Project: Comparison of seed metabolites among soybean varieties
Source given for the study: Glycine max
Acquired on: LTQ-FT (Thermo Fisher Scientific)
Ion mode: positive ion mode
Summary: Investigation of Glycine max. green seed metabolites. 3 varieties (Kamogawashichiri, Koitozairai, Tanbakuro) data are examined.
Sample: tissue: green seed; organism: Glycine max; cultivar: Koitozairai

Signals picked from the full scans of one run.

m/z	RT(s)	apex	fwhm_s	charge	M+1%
519.748	2026	1.6e3	19	-	-
1041.109	2026	1.5e3	13	3	205
519.796	2026	1.1e3	11	-	-
1040.110	2028	6.4e3	19	3	197
379.038	2028	4.3e3	241	-	-
1040.138	2028	4.2e3	16	2	112
762.211	2028	3.5e3	13	-	-
1039.877	2028	3.1e3	22	-	-
520.008	2028	3.0e3	19	-	-
519.724	2028	2.5e3	19	2	69
1040.711	2028	2.3e3	22	-	-
1039.803	2028	1.3e3	25	-	-
188.018	2028	1.2e3	25	-	-
249.202	2028	1.2e3	41	-	-
1056.574	2031	5.3e3	30	-	-
595.287	2031	2.7e3	11	-	-
1041.642	2031	2.1e3	30	-	-
266.228	2031	1.9e3	11	-	-
1042.583	2031	1.8e3	19	-	-
1102.619	2031	1.4e3	68	-	-
266.223	2031	1.4e3	16	-	-
1042.412	2031	1.4e3	19	-	-
519.982	2031	1.3e3	16	-	-
380.023	2034	1.7e3	106	-	-
609.229	2034	1.3e3	43	-	-
810.349	2037	1.5e3	52	-	-
609.241	2039	1.3e3	38	-	-
685.481	2042	1.8e3	96	-	-
304.634	2042	1.5e3	38	-	-
1069.560	2045	3.9e3	19	-	-
235.173	2045	2.0e3	52	-	-
551.352	2045	1.9e3	38	2	76
810.461	2045	1.2e3	38	2	108
609.319	2045	9.9e2	17	-	-
236.184	2048	2.7e3	58	-	-
810.943	2048	1.6e3	43	2	56
1134.749	2048	1.4e3	34	-	-
1139.745	2048	9.6e2	35	-	-
1009.503	2050	3.2e3	11	-	-
378.039	2050	3.2e3	25	-	-
